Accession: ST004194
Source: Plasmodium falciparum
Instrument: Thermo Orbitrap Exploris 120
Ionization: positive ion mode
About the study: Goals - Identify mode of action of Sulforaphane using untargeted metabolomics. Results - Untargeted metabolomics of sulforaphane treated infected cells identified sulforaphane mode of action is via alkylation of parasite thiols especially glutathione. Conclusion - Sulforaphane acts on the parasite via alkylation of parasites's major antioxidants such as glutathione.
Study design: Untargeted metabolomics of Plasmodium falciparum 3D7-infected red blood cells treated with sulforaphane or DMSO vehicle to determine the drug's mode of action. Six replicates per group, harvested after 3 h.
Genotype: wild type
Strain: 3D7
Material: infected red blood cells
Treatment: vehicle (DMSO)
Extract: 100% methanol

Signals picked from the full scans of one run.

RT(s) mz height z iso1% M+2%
844 857.470 4.5e5 - - -
844 952.632 3.8e5 - - -
844 331.254 3.7e5 - - -
844 659.593 3.1e5 - - -
844 472.357 3.0e5 - - -
844 705.223 2.8e5 - - -
844 778.427 2.7e5 - - -
844 483.313 2.4e5 2 67 -
844 687.201 2.2e5 - - -
845 171.113 1.2e6 - - -
845 462.349 9.5e5 2 52 -
845 413.790 4.5e5 - - -
845 227.169 3.7e5 - - -
845 229.182 3.5e5 - - -
845 276.728 3.2e5 - - -
845 114.066 3.0e5 - - -
845 198.149 2.4e5 - - -
845 679.481 2.4e5 - - -
845 383.218 2.3e5 - - -
845 476.374 2.3e5 - - -
846 713.391 3.9e5 - - -
846 412.797 3.7e5 2 56 -
846 660.057 2.6e5 - - -
846 266.866 2.3e5 - - -
847 471.354 1.0e6 - - -
847 129.102 3.9e5 - - -
847 526.373 3.7e5 2 48 -
847 227.183 3.2e5 - - -
847 680.013 2.6e5 - - -
847 78.956 2.5e5 - - -
848 74.096 2.0e6 - - -
848 160.901 7.4e5 - - -
848 227.169 3.9e5 - - -
848 713.307 3.5e5 - - -
848 282.840 3.0e5 - - -
849 259.165 2.6e5 - - -
849 299.220 2.2e5 - - -
849 212.852 2.2e5 - - -
850 714.978 5.1e5 - - -
850 469.339 2.8e5 - - -
851 298.814 5.9e5 - - -
851 348.257 4.0e5 - - -
851 340.281 2.3e5 - - -
852 74.096 1.8e6 - - -
852 243.170 2.2e5 - - -
852 216.868 2.2e5 - - -
853 195.123 4.2e5 - - -
853 779.974 2.7e5 - - -
853 167.089 2.4e5 - - -
853 780.065 2.4e5 - - -
853 84.911 2.7e5 - - -
855 74.096 1.9e6 - - -
855 340.246 6.1e5 - - -
855 340.248 4.8e5 - - -
857 106.086 8.8e5 - - -
858 360.237 3.3e5 2 62 -
858 976.529 2.4e5 - - -
858 421.174 2.3e5 - - -
859 679.550 3.2e5 - - -
860 79.719 7.7e5 - - -
861 640.699 2.9e5 - - -
861 478.742 2.3e5 - - -
862 178.873 1.6e6 - - -
862 340.775 2.2e5 - - -
863 472.321 1.1e6 2 62 -
864 96.928 1.3e6 - - -
864 576.700 3.3e5 - - -
866 276.832 3.4e5 - - -
866 234.840 3.1e5 - - -
867 314.788 1.7e6 - - -
867 637.357 3.7e5 - - -
867 514.700 2.5e5 - - -
867 614.657 2.2e5 - - -
868 316.786 6.4e5 - - -
868 370.754 5.2e5 - - -
868 678.655 3.0e5 - - -
868 416.742 2.4e5 - - -
868 878.568 2.2e5 - - -
869 74.096 1.8e6 - - -
869 326.049 1.0e6 - - -
869 638.701 5.0e5 - - -
869 376.788 4.8e5 - - -
869 79.831 3.2e5 - - -
869 372.752 2.6e5 2 31 -
870 79.719 8.5e5 - - -
870 491.801 7.0e5 - - -
870 476.744 4.6e5 - - -
870 494.300 4.1e5 - - -
870 651.373 3.9e5 1 38 -
870 412.193 3.5e5 - - -
870 368.243 2.5e5 - - -
870 198.923 2.2e5 - - -
871 720.470 5.7e5 - - -
871 439.221 5.5e5 1 20 -
871 252.049 2.9e5 - - -
871 473.324 2.2e5 - - -
872 96.928 1.4e6 - - -
872 232.842 8.9e5 - - -
872 414.744 5.4e5 - - -
872 738.658 2.2e5 - - -
873 214.647 6.3e5 2 21 -
874 493.297 1.5e6 - - -
874 676.657 5.2e5 - - -
874 427.203 2.5e5 - - -
875 243.981 5.1e5 - - -
875 876.569 2.6e5 - - -
876 74.096 1.6e6 - - -
877 411.189 1.8e6 - - -
877 79.719 7.2e5 - - -
877 205.155 2.2e5 - - -
878 778.612 2.8e5 - - -
879 776.613 3.1e5 - - -
880 89.071 1.3e6 - - -
880 243.158 3.0e5 2 26 -
883 358.247 2.3e5 - - -
885 185.128 1.4e6 2 20 -
885 180.105 3.1e5 - - -
885 188.176 2.4e5 - - -
887 225.132 3.6e5 - - -
888 72.081 2.2e6 - - -
888 74.096 2.2e6 - - -
888 89.071 2.1e6 - - -
888 232.040 2.7e5 - - -
891 340.273 4.4e5 2 48 -
891 180.105 3.8e5 - - -
891 298.813 3.7e5 - - -
892 227.183 2.8e5 - - -
893 104.107 1.6e6 - - -
893 453.370 2.3e5 - - -
894 309.166 4.4e5 - - -
895 75.502 1.7e6 - - -
895 89.107 7.5e5 - - -
895 340.246 5.3e5 - - -
895 252.050 3.7e5 - - -
895 462.851 3.6e5 2 34 -
895 167.093 3.1e5 - - -
895 238.155 2.5e5 - - -
896 598.418 2.4e5 - - -
897 724.570 1.5e6 1 39 -
897 351.251 1.1e6 2 40 -
897 133.133 6.0e5 - - -
897 90.055 4.0e5 - - -
897 679.550 2.5e5 - - -
897 189.160 7.1e5 - - -
897 146.165 5.3e5 - - -
897 227.168 3.3e5 - - -
898 72.044 9.1e5 - - -
898 100.112 6.4e5 - - -
898 461.139 4.2e5 - - -
898 413.790 4.2e5 - - -
899 118.123 1.1e6 - - -
899 88.076 1.1e6 - - -
899 272.233 9.0e5 - - -
899 175.144 8.5e5 1 13 -
899 117.139 7.3e5 - - -
899 180.105 4.9e5 - - -
899 149.128 3.9e5 - - -
900 89.107 9.1e5 - - -
902 298.187 6.5e5 1 18 21
902 227.169 2.5e5 - - -
902 340.747 2.2e5 - - -
903 701.494 2.0e6 1 39 -
903 167.089 2.9e5 - - -
903 189.154 2.5e5 - - -
904 374.237 2.2e6 - - -
904 252.163 1.2e6 2 24 -
904 600.405 5.6e5 - - -
904 475.873 2.6e5 - - -
904 227.169 2.2e5 - - -
905 130.086 5.1e5 - - -
905 209.165 3.7e5 - - -
907 104.111 4.3e5 - - -
908 97.991 3.1e5 - - -
908 104.113 2.6e5 - - -
908 189.165 2.4e5 - - -
909 340.273 3.2e5 - - -
909 375.240 2.9e5 - - -
910 105.104 5.9e5 - - -
911 104.104 6.6e5 - - -
911 556.443 6.0e5 - - -
912 88.112 2.6e5 - - -
913 337.899 1.4e6 - - -
913 104.110 7.4e5 - - -
913 342.855 3.7e5 - - -
913 123.040 3.1e5 - - -
915 72.044 9.0e5 - - -
917 89.107 5.5e5 - - -
917 180.105 3.6e5 - - -
917 340.247 2.3e5 - - -
918 310.075 4.4e5 - - -
918 300.265 2.9e5 - - -
919 234.077 9.6e5 - - -
920 104.071 8.7e5 - - -
920 395.215 3.1e5 - - -
921 75.502 1.0e6 - - -
921 116.071 8.7e5 - - -
921 433.310 4.2e5 - - -
921 115.086 3.8e5 - - -
921 194.085 2.8e5 - - -
925 274.959 3.3e5 - - -
925 278.862 3.0e5 - - -
926 519.814 3.4e5 - - -
926 497.832 2.6e5 - - -
927 262.888 1.1e6 - - -
927 514.859 7.8e5 - - -
927 212.090 2.7e5 - - -
928 284.870 2.8e5 - - -
929 88.076 8.3e5 - - -
931 171.113 9.2e5 - - -
932 104.071 8.4e5 - - -
935 166.089 2.3e6 - - -
935 104.071 8.6e5 - - -
936 118.086 1.8e6 - - -
936 100.112 4.2e5 - - -
937 194.084 2.4e5 - - -
940 89.071 1.7e6 - - -
942 88.076 6.8e5 - - -
943 130.086 1.3e6 - - -
946 130.086 2.3e6 1 6 -
946 194.084 2.9e5 - - -
948 89.071 1.5e6 - - -
948 434.199 6.3e5 1 16 7
948 102.055 6.1e5 - - -
948 212.088 2.9e5 - - -
948 189.135 2.9e5 - - -
948 169.095 2.4e5 - - -
949 166.089 1.9e6 - - -
949 84.081 1.0e6 1 4 -
949 123.055 1.0e6 - - -
949 104.071 8.9e5 - - -
950 171.113 9.5e5 - - -
952 89.071 1.5e6 - - -
952 250.051 7.0e5 - - -
952 212.090 2.5e5 - - -
953 118.086 1.7e6 - - -
954 72.044 5.0e5 - - -
959 171.113 1.1e6 - - -
959 280.121 2.3e5 - - -
963 166.089 1.9e6 - - -
963 72.081 1.1e6 - - -
963 171.113 1.1e6 - - -
963 88.076 7.6e5 - - -
965 118.086 2.0e6 - - -
966 104.071 1.0e6 - - -
966 88.076 8.6e5 - - -
966 100.112 4.9e5 - - -
970 171.113 1.2e6 - - -
970 89.071 1.4e6 - - -
970 123.055 1.1e6 - - -
973 104.071 1.0e6 - - -
974 72.044 4.7e5 - - -
975 89.071 1.4e6 - - -
975 88.076 9.4e5 - - -
975 76.076 4.7e5 - - -
977 102.055 7.2e5 - - -
979 212.090 4.0e5 - - -
983 102.055 7.7e5 - - -
984 118.086 2.3e6 - - -
984 88.076 8.8e5 - - -
987 104.071 1.1e6 - - -
989 166.089 2.0e6 - - -
989 171.113 1.8e6 - - -
989 102.055 8.1e5 - - -
989 146.081 2.6e5 - - -
992 166.089 1.9e6 - - -
992 104.071 1.1e6 - - -
992 88.076 9.9e5 - - -
992 212.088 4.4e5 - - -
994 171.113 2.0e6 - - -
994 418.291 1.4e6 1 23 -
994 212.103 3.3e5 - - -
994 115.123 2.5e5 - - -
995 102.055 8.5e5 1 6 -
996 70.065 2.2e5 - - -
997 72.081 1.5e6 1 6 -
997 175.112 3.1e5 - - -
997 175.127 2.3e5 - - -
998 123.055 1.4e6 - - -
998 176.116 1.1e6 1 8 -
998 100.112 5.3e5 - - -
999 116.071 7.3e5 - - -
999 175.124 6.7e5 - - -
1000 197.101 2.7e5 - - -
1000 157.108 2.5e5 - - -
1001 212.103 5.8e5 - - -
1001 597.295 2.7e5 - - -
1002 166.089 1.9e6 - - -
1002 462.205 6.3e5 1 18 -
1002 130.097 5.3e5 - - -
1002 349.231 4.6e5 - - -
1003 212.088 7.1e5 - - -
1003 175.114 6.8e5 - - -
1003 158.092 5.2e5 - - -
1003 460.338 2.9e5 - - -
1003 216.159 2.2e5 - - -
1004 175.123 4.9e5 - - -
1005 175.115 5.7e5 - - -
1007 102.055 9.4e5 - - -
1008 238.099 4.3e5 - - -
1008 241.155 4.2e5 - - -
1009 432.307 1.8e6 - - -
1009 123.055 1.5e6 - - -
1010 128.071 6.9e5 - - -
1010 76.076 5.8e5 - - -
1010 89.107 3.7e5 - - -
1013 245.186 3.4e5 - - -
1015 176.122 2.1e6 - - -
1017 212.102 7.4e5 - - -
1019 104.071 1.3e6 - - -
1019 299.712 2.2e5 - - -
1022 104.071 1.3e6 - - -
1022 102.055 1.2e6 - - -
1022 88.076 1.2e6 - - -
1023 89.071 1.4e6 1 4 -
1023 128.071 7.0e5 - - -
1023 301.179 2.3e5 - - -
1024 212.089 6.6e5 - - -
1024 86.060 2.8e5 - - -
1026 333.169 2.2e5 - - -
1027 284.197 4.8e5 - - -
1031 104.071 1.5e6 - - -
1031 122.081 7.2e5 - - -
1031 172.116 2.7e5 1 18 -
1031 190.107 2.5e5 - - -
1032 212.089 8.2e5 - - -
1032 239.139 6.9e5 - - -
1037 123.055 1.6e6 - - -
1038 289.093 4.2e5 - - -
1039 89.071 1.4e6 - - -
1039 289.097 8.2e5 - - -
1039 290.089 7.2e5 - - -
1041 194.084 4.8e5 - - -
1042 333.151 2.2e5 - - -
1044 88.076 1.1e6 - - -
1044 212.089 8.6e5 - - -
1045 212.106 3.9e5 - - -
1047 76.076 6.6e5 - - -
1050 88.076 1.0e6 - - -
1050 271.144 2.3e5 - - -
1051 123.055 1.5e6 - - -
1051 89.071 1.5e6 - - -
1051 257.153 1.2e6 - - -
1051 113.107 6.4e5 - - -
1051 74.060 5.5e5 - - -
1051 186.124 5.0e5 - - -
1051 97.076 2.7e5 - - -
1055 212.089 9.5e5 - - -
1055 212.104 4.0e5 - - -
1055 87.092 3.4e5 - - -
1055 213.092 2.8e5 - - -
1056 445.165 2.5e5 - - -
1057 213.095 7.8e5 - - -
1057 84.044 2.3e5 - - -
1058 123.055 1.5e6 - - -
1059 212.102 8.6e5 - - -
1059 215.094 3.8e5 - - -
1060 250.051 7.4e5 - - -
1060 472.358 2.2e5 - - -
1061 234.077 1.3e6 - - -
1061 89.071 1.2e6 - - -
1061 307.212 8.7e5 2 32 -
1061 392.228 2.3e5 - - -
1062 166.050 5.6e5 - - -
1062 211.108 3.3e5 - - -
1062 413.298 2.9e5 - - -
1063 226.180 2.0e6 - - -
1063 102.055 1.7e6 - - -
1063 340.249 1.3e6 1 24 -
1063 277.180 8.9e5 1 15 -
1063 244.191 7.9e5 - - -
1063 268.154 4.7e5 - - -
1063 415.246 3.8e5 - - -
1063 295.190 3.6e5 - - -
1063 289.249 3.2e5 - - -
1063 239.128 3.2e5 - - -
1063 332.207 3.0e5 - - -
1063 356.243 2.7e5 - - -
1063 165.055 2.5e5 - - -
1063 221.117 2.4e5 - - -
1063 139.050 2.4e5 - - -
1063 287.149 2.2e5 - - -
1064 183.065 2.8e5 - - -
1065 311.185 5.0e5 - - -
1065 194.085 4.7e5 - - -
1065 503.298 3.8e5 1 37 -
1065 382.780 2.3e5 - - -
1066 526.372 7.2e5 - - -
1066 459.272 5.9e5 - - -
1067 300.265 4.6e5 - - -
1067 308.091 3.6e5 - - -
1067 100.039 2.3e5 - - -
1068 149.023 1.6e6 - - -
1068 323.270 8.6e5 - - -
1068 145.097 6.2e5 - - -
1068 310.201 5.2e5 - - -
1068 199.169 3.6e5 - - -
1068 298.249 3.1e5 - - -
1068 299.233 2.5e5 - - -
1068 329.005 1.8e6 - - -
1068 324.217 1.5e6 1 18 -
